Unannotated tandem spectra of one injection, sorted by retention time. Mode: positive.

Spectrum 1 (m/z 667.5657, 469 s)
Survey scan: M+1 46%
[653.4297, 376];[651.4586, 326];[650.5451, 316];[633.4637, 328];[579.3381, 346];[416.3049, 311];[241.1297, 472];[241.0641, 999];[231.2128, 356];[207.1428, 302];[205.0962, 326];[185.1355, 406];[184.0752, 898];[149.1323, 383];[147.1206, 525];[147.0781, 318];[145.1004, 470];[144.0652, 389];[136.9233, 416];[131.0845, 335];[118.0879, 346];[104.1090, 336]

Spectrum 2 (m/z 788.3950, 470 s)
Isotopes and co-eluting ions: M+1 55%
[788.3965, 232];[774.5693, 56];[773.5592, 59];[772.5548, 96];[771.4735, 44];[770.5350, 33];[730.3380, 108];[504.2262, 76];[503.2199, 165];[493.2334, 33];[423.2504, 56];[291.0027, 88];[234.9768, 172];[211.0380, 172];[185.0767, 31];[184.0734, 999];[178.0594, 86];[177.0555, 516];[155.0105, 49];[131.0859, 51]

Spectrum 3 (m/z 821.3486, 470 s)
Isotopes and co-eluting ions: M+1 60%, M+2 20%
[821.3480, 999];[806.5737, 6];[804.5673, 6];[787.5403, 6];[782.3321, 10];[781.3268, 24];[780.3202, 61];[765.3056, 11];[764.2976, 23];[763.2920, 52];[625.2719, 6];[550.2340, 9];[549.2314, 20];[510.2057, 8];[509.1970, 15];[435.2292, 5];[404.2173, 16];[295.1347, 28];[255.1034, 25];[184.0731, 33];[177.0554, 13]

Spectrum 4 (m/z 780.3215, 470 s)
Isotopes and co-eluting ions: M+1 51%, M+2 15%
[780.3215, 999];[766.3017, 46];[765.3014, 161];[764.2989, 534];[763.2954, 910];[720.3087, 60];[719.3053, 98];[629.2236, 46];[625.2630, 80];[585.2309, 74];[550.2340, 158];[549.2304, 393];[510.2032, 176];[509.1993, 433];[493.1669, 46];[296.1389, 114];[295.1345, 518];[256.1061, 81];[255.1029, 470];[251.1444, 55];[161.0598, 43];[135.0807, 87]

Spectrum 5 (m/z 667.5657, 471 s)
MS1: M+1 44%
[651.5389, 709];[649.5192, 495];[635.4994, 559];[569.4720, 354];[471.3370, 354];[413.3068, 372];[411.4245, 424];[398.1908, 424];[295.2269, 372];[270.0747, 369];[241.0607, 518];[236.1272, 407];[217.1233, 434];[215.1438, 999];[196.9805, 838];[187.0072, 376];[169.1316, 512];[146.1090, 424];[144.0673, 360];[137.0941, 359];[133.1002, 357];[118.0858, 398]

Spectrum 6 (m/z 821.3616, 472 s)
[806.5831, 106];[782.3273, 191];[781.3254, 669];[780.3226, 991];[765.3061, 111];[764.2954, 521];[763.2978, 999];[625.2614, 105];[550.2313, 185];[549.2304, 367];[510.2065, 227];[509.1995, 500];[404.2176, 111];[296.1383, 131];[295.1351, 381];[256.1070, 91];[255.1031, 464];[184.0737, 337];[177.0562, 148]

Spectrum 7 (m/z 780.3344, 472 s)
[766.3036, 50];[765.3017, 189];[764.2983, 605];[763.2948, 999];[720.3084, 49];[719.3031, 86];[629.2222, 56];[626.2686, 43];[625.2630, 85];[585.2313, 105];[551.2364, 45];[550.2332, 181];[549.2307, 479];[510.2017, 188];[509.1987, 520];[493.1673, 47];[296.1383, 124];[295.1343, 570];[256.1067, 94];[255.1032, 522];[251.1443, 65];[135.0809, 95]

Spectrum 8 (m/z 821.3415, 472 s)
[821.3480, 999];[782.3313, 12];[781.3251, 35];[780.3213, 53];[765.3057, 13];[764.2970, 23];[763.2938, 56];[550.2382, 11];[549.2301, 24];[510.2023, 9];[509.1998, 21];[404.2157, 13];[295.1364, 21];[255.1025, 20];[184.0744, 25];[177.0577, 8]

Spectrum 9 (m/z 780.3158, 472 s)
[780.3214, 999];[766.3058, 42];[765.3025, 165];[764.2976, 486];[763.2948, 853];[720.3086, 43];[719.3054, 84];[629.2204, 43];[626.2668, 40];[625.2622, 70];[586.2340, 42];[585.2314, 80];[550.2341, 163];[549.2316, 378];[510.2018, 159];[509.1988, 406];[296.1381, 102];[295.1344, 458];[256.1060, 78];[255.1029, 439];[251.1445, 56];[135.0808, 73]

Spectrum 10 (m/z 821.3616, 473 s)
[782.3208, 130];[781.3222, 497];[780.3214, 874];[765.3036, 195];[764.3018, 561];[763.2964, 999];[629.2155, 88];[550.2344, 136];[549.2322, 325];[510.2100, 147];[509.1977, 326];[433.2402, 104];[404.2164, 259];[296.1436, 93];[295.1342, 474];[256.1082, 104];[255.1021, 313];[184.0746, 426];[177.0555, 107];[104.1075, 149]

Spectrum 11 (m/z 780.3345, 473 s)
[766.3052, 44];[765.3009, 174];[764.2980, 562];[763.2950, 999];[720.3106, 58];[719.3044, 83];[629.2210, 49];[625.2630, 71];[585.2304, 88];[551.2380, 46];[550.2337, 188];[549.2302, 412];[511.2052, 39];[510.2029, 178];[509.1987, 499];[493.1667, 54];[296.1383, 127];[295.1343, 568];[256.1061, 84];[255.1030, 539];[251.1447, 60];[135.0804, 80]

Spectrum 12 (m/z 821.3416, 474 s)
[821.3487, 999];[806.5714, 7];[782.3304, 6];[781.3254, 35];[780.3223, 53];[765.3093, 8];[764.2988, 28];[763.2932, 51];[550.2333, 8];[549.2304, 21];[510.2039, 6];[509.1993, 27];[434.2399, 5];[404.2169, 14];[300.2642, 6];[295.1350, 26];[255.1035, 24];[184.0745, 31];[177.0534, 8];[135.0810, 5];[104.1076, 7]

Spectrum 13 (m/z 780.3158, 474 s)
[780.3217, 999];[766.3059, 43];[765.3004, 157];[764.2981, 520];[763.2949, 865];[720.3074, 39];[719.3049, 90];[629.2217, 40];[625.2630, 78];[585.2306, 73];[550.2337, 159];[549.2306, 433];[511.2047, 42];[510.2025, 177];[509.1983, 449];[493.1658, 47];[296.1373, 91];[295.1345, 484];[256.1059, 90];[255.1030, 460];[251.1445, 56];[135.0808, 81]

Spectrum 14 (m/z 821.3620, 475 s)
[805.5961, 103];[782.3274, 174];[781.3263, 664];[780.3187, 999];[765.3022, 143];[764.2981, 384];[763.2927, 945];[719.2973, 98];[625.2623, 117];[550.2354, 176];[549.2319, 329];[510.2036, 135];[509.2011, 391];[433.2470, 168];[405.2165, 123];[404.2164, 201];[296.1395, 103];[295.1338, 372];[255.1019, 350];[184.0746, 910];[177.0593, 193];[104.1073, 210]

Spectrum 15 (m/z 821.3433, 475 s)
[821.3479, 999];[804.5746, 7];[782.3254, 13];[781.3559, 12];[781.3237, 25];[780.3229, 51];[765.2987, 7];[764.2991, 24];[763.4935, 6];[763.2939, 48];[550.2358, 12];[549.2332, 27];[509.1979, 17];[405.2214, 6];[404.2166, 10];[296.1379, 6];[295.1360, 30];[255.1028, 26];[184.0748, 54];[104.1077, 8]

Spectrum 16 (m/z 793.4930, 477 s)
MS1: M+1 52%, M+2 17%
[793.4935, 999];[617.4459, 16];[311.0937, 24];[184.0737, 32];[178.0582, 41];[177.0552, 337];[145.0293, 33]

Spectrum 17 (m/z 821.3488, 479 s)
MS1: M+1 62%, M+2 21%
[821.3490, 999];[806.5534, 11];[805.6519, 11];[805.5629, 13];[782.3201, 11];[781.3265, 16];[780.3197, 52];[764.2978, 34];[763.3170, 15];[763.2921, 14];[679.5057, 11];[550.2315, 19];[509.2009, 23];[432.2540, 20];[404.2287, 33];[403.2301, 12];[386.2150, 11];[295.1382, 33];[255.1024, 28];[184.0741, 179];[177.0547, 18];[121.1048, 11]

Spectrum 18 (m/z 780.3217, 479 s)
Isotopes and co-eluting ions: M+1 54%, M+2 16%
[780.3219, 999];[766.3063, 48];[765.3012, 150];[764.2992, 500];[763.2946, 844];[720.3065, 50];[719.3105, 74];[669.2501, 49];[625.2624, 67];[585.2303, 62];[550.2352, 211];[549.2305, 366];[510.2021, 144];[509.1988, 428];[296.1378, 123];[295.1349, 517];[256.1064, 73];[255.1030, 543];[251.1461, 95];[184.0743, 149];[177.0547, 54];[135.0810, 79]

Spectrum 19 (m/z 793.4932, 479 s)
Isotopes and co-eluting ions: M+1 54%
[793.4934, 999];[617.4448, 18];[311.0921, 21];[184.0745, 42];[178.0587, 38];[177.0552, 370];[145.0287, 27]

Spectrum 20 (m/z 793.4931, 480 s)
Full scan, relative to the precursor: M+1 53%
[793.4937, 999];[617.4483, 13];[311.0929, 30];[184.0743, 59];[178.0591, 43];[177.0551, 344];[145.0288, 35]

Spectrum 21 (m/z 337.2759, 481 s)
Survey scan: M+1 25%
[257.2684, 192];[256.2651, 999];[102.0908, 33];[95.0853, 31];[88.0753, 50]

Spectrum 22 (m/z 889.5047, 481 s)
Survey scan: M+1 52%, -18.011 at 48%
[889.5031, 30];[871.4971, 58];[476.2815, 60];[475.2880, 128];[474.2738, 55];[473.2705, 102];[339.2860, 59];[338.2799, 272];[337.2755, 999];[291.0069, 45];[184.0729, 84]

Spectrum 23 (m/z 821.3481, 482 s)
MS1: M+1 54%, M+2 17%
[821.3458, 999];[807.5659, 125];[806.5684, 86];[765.5098, 78];[480.2860, 85];[433.2612, 102];[431.2645, 65];[429.3802, 199];[408.1971, 197];[407.2372, 93];[406.2301, 110];[405.2452, 102];[404.2359, 375];[404.2159, 79];[403.2356, 420];[299.2625, 87];[216.0651, 98];[197.0822, 96];[185.0798, 59];[184.0733, 793];[177.0577, 113];[104.1072, 96]

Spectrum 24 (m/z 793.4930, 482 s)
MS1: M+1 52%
[793.4928, 999];[617.4436, 16];[378.1998, 13];[376.2241, 32];[311.0912, 15];[184.0745, 98];[178.0577, 43];[177.0553, 335];[145.0267, 11]

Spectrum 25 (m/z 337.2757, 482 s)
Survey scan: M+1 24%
[257.2686, 192];[256.2649, 999];[102.0915, 41];[88.0761, 49]

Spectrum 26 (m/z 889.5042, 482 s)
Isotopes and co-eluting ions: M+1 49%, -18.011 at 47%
[889.5086, 33];[476.3004, 47];[475.2908, 174];[474.2783, 39];[473.2683, 104];[339.2867, 47];[338.2797, 206];[337.2756, 999];[291.0065, 43];[184.0741, 72]

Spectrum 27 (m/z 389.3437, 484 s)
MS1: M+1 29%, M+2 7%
[150.0270, 37];[149.0238, 431];[138.0640, 113];[137.0602, 999]

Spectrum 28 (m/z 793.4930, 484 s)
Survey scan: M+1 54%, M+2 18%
[793.4926, 999];[778.5691, 11];[617.4443, 15];[378.2014, 15];[376.2215, 53];[311.0934, 21];[185.0784, 18];[184.0735, 188];[178.0619, 23];[177.0555, 314];[145.0299, 39]

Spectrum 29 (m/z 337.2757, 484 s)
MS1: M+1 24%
[258.2702, 32];[257.2680, 179];[256.2644, 999];[102.0914, 43]

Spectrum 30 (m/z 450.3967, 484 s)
[390.3474, 42];[389.3437, 111];[138.0633, 96];[137.0602, 999]

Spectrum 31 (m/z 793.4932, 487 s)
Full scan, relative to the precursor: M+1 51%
[793.4931, 999];[617.4436, 17];[376.2210, 16];[311.0925, 29];[184.0737, 157];[178.0597, 39];[177.0553, 352];[145.0283, 40]

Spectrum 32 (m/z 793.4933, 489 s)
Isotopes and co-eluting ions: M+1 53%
[793.4939, 999];[779.5483, 12];[778.5499, 16];[617.4450, 15];[377.2073, 15];[376.2225, 12];[311.0934, 39];[185.0780, 12];[184.0741, 160];[178.0580, 34];[177.0552, 344];[145.0291, 33]

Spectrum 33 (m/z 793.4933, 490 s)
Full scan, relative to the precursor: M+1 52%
[793.4931, 999];[779.5491, 15];[778.5411, 29];[623.5057, 18];[618.4462, 10];[617.4523, 15];[532.4749, 16];[377.2045, 26];[311.0936, 42];[184.0743, 216];[178.0584, 35];[177.0551, 322];[145.0284, 37]

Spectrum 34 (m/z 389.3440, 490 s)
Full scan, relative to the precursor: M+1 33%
[150.0268, 47];[149.0238, 380];[138.0636, 94];[137.0600, 999]

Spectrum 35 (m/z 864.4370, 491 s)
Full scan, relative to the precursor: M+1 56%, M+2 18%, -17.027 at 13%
[864.4393, 72];[848.4109, 40];[847.4102, 76];[793.3537, 34];[792.3506, 119];[791.3475, 209];[732.3240, 43];[731.3177, 176];[730.3133, 599];[729.3099, 999];[567.2697, 39];[566.2652, 192];[565.2618, 395];[510.2030, 84];[509.1991, 223];[433.1671, 34];[313.2762, 43];[311.1662, 50];[295.1336, 47];[184.0746, 41];[145.1224, 47];[135.0809, 63]

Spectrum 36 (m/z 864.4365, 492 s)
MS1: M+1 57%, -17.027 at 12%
[864.4382, 60];[848.4125, 42];[847.4106, 63];[793.3571, 34];[792.3523, 106];[791.3491, 169];[731.3148, 122];[730.3137, 499];[729.3104, 999];[566.2650, 164];[565.2615, 328];[510.2062, 79];[509.2007, 189];[448.2459, 43];[433.1666, 32];[313.2769, 52];[311.1677, 57];[295.1346, 32];[184.0739, 61];[145.1216, 31];[135.0807, 54]

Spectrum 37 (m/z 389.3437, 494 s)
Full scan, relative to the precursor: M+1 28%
[150.0288, 53];[149.0237, 520];[138.0634, 93];[137.0601, 999]

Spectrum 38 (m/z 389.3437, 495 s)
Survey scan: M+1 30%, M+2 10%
[389.3417, 32];[351.3488, 34];[159.1170, 35];[149.0237, 703];[138.0640, 69];[137.0597, 999];[109.0645, 40]

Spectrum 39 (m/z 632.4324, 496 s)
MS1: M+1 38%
[595.4603, 62];[219.1552, 65];[218.1513, 747];[217.0688, 43];[216.0643, 491];[201.1246, 93];[200.1400, 66];[199.0571, 31];[198.0535, 568];[178.0579, 114];[177.0553, 999];[145.0293, 138];[137.0597, 36];[129.1033, 118]

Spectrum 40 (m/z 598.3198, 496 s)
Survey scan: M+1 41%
[598.3198, 73];[470.1708, 56];[469.1674, 141];[313.1720, 37];[312.1693, 255];[311.1661, 999];[268.1792, 51];[267.1761, 268];[256.1065, 198];[255.1031, 973];[211.1127, 31];[135.0810, 106]

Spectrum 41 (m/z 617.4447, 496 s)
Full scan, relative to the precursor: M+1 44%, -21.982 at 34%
[559.4745, 44];[213.1239, 130];[204.1349, 295];[187.1082, 42];[184.0730, 33];[178.0590, 91];[177.0552, 999];[145.0290, 130];[129.1019, 44]

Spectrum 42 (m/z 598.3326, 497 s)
[470.1702, 65];[469.1671, 190];[313.1724, 50];[312.1693, 317];[311.1665, 999];[268.1792, 69];[267.1758, 314];[257.1094, 32];[256.1066, 242];[255.1035, 959];[211.1122, 36];[135.0809, 132]

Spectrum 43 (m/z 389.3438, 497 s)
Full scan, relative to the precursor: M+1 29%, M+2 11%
[351.3479, 85];[157.1042, 39];[150.0286, 72];[149.0238, 640];[138.0633, 122];[137.0600, 999];[109.0656, 47]

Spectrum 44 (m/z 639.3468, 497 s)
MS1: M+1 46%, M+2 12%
[624.4520, 73];[623.5041, 58];[469.1667, 140];[429.0943, 109];[371.1055, 160];[356.0729, 100];[355.0727, 502];[341.0187, 85];[313.2745, 85];[313.1737, 77];[312.1687, 103];[311.1652, 854];[281.0516, 76];[267.1749, 122];[256.1051, 157];[255.1032, 999];[237.0804, 159];[224.1810, 56];[223.0657, 88];[184.0742, 67];[135.0808, 93];[95.0858, 54]

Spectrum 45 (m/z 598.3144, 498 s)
[598.3201, 100];[470.1709, 66];[469.1671, 189];[313.1725, 42];[312.1693, 324];[311.1667, 999];[268.1792, 68];[267.1760, 309];[256.1064, 247];[255.1037, 953];[211.1125, 35];[135.0808, 129]

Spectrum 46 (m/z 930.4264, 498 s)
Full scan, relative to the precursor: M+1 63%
[930.4273, 999];[822.3770, 35];[821.3627, 144];[820.3617, 427];[819.3586, 656];[775.3673, 26];[766.3038, 24];[765.3024, 122];[764.2971, 354];[763.2954, 681];[685.2853, 27];[566.2648, 59];[565.2621, 155];[550.2353, 98];[549.2304, 204];[510.2013, 42];[509.1993, 100];[311.1676, 75];[296.1365, 27];[295.1347, 137];[255.1032, 52];[135.0814, 117]

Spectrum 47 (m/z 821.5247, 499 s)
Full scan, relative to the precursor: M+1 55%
[821.5253, 999];[804.5569, 12];[645.4740, 14];[311.0930, 17];[184.0743, 54];[178.0587, 27];[177.0554, 253];[145.0284, 27]

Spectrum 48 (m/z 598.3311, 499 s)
[470.1706, 70];[469.1674, 189];[313.1717, 36];[312.1695, 310];[311.1668, 999];[268.1794, 70];[267.1759, 308];[256.1066, 248];[255.1036, 952];[211.1130, 38];[135.0808, 138]

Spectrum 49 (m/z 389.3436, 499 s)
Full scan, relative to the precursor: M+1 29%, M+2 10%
[149.0233, 334];[138.0636, 116];[137.0600, 999]

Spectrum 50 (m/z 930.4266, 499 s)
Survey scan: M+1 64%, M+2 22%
[930.4268, 999];[822.3693, 36];[821.3651, 136];[820.3604, 386];[819.3577, 583];[775.3716, 25];[765.3014, 118];[764.2981, 375];[763.2953, 613];[669.2642, 23];[566.2657, 43];[565.2613, 111];[550.2340, 93];[549.2314, 189];[510.2005, 32];[509.2005, 100];[311.1655, 72];[296.1402, 23];[295.1347, 122];[255.1034, 56];[184.0741, 24];[135.0804, 111]

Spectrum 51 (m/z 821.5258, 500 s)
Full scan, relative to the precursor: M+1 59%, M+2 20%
[821.5248, 999];[805.5613, 8];[804.5588, 17];[645.4835, 12];[311.0951, 14];[184.0740, 65];[178.0586, 29];[177.0554, 242];[145.0292, 19]

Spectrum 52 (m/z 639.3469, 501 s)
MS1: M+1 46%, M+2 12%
[625.4532, 72];[597.4154, 97];[469.1659, 145];[429.0937, 82];[371.1022, 75];[356.0740, 93];[355.0723, 614];[341.0173, 131];[313.2755, 110];[313.1711, 72];[312.1678, 241];[311.1665, 886];[281.0509, 160];[267.1755, 230];[256.1097, 150];[255.1034, 999];[237.0821, 147];[236.1839, 75];[224.1759, 131];[223.0642, 71];[184.0742, 112];[177.0558, 74]

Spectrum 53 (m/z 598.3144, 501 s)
[598.3199, 70];[470.1714, 58];[469.1675, 153];[313.1725, 31];[312.1695, 250];[311.1662, 999];[268.1794, 55];[267.1759, 251];[256.1065, 191];[255.1033, 937];[135.0808, 108]

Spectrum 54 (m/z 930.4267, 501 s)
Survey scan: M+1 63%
[930.4263, 999];[822.3665, 33];[821.3661, 142];[820.3589, 362];[819.3576, 603];[775.3740, 42];[766.3046, 26];[765.3028, 77];[764.2995, 360];[763.2947, 596];[669.2577, 42];[565.2629, 132];[550.2358, 99];[549.2303, 238];[510.2040, 36];[509.2004, 105];[493.1669, 29];[311.1661, 58];[295.1354, 132];[255.1031, 52];[184.0736, 27];[135.0819, 101]

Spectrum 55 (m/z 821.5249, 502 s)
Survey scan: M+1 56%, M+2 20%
[821.5253, 999];[805.5637, 9];[804.5560, 18];[645.4758, 12];[311.0921, 17];[184.0742, 80];[178.0588, 31];[177.0554, 274];[145.0289, 23]

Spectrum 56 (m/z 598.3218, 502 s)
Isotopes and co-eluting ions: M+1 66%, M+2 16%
[598.3193, 68];[470.1710, 57];[469.1678, 146];[313.1726, 38];[312.1689, 227];[311.1659, 999];[268.1791, 49];[267.1758, 252];[256.1063, 187];[255.1032, 977];[211.1132, 31];[135.0807, 104]

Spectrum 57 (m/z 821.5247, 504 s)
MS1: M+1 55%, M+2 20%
[821.5251, 999];[805.5603, 10];[804.5586, 21];[646.4840, 10];[645.4758, 9];[311.0944, 22];[184.0740, 107];[178.0591, 31];[177.0555, 299];[145.0292, 21]

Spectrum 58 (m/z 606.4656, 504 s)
[590.4493, 31];[589.4460, 130];[588.4431, 326];[505.3682, 41];[425.4015, 282];[185.0774, 91];[184.0745, 999];[155.0107, 47];[104.1073, 389]

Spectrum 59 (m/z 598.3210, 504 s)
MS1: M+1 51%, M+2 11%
[598.3189, 61];[470.1715, 46];[469.1677, 142];[312.1694, 234];[311.1659, 999];[268.1793, 42];[267.1762, 237];[256.1066, 186];[255.1031, 989];[135.0808, 102]

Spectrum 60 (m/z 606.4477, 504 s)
[606.4532, 460];[589.4465, 130];[588.4422, 340];[505.3691, 41];[425.4013, 275];[185.0770, 91];[184.0745, 999];[155.0107, 44];[125.0002, 31];[104.1073, 386]
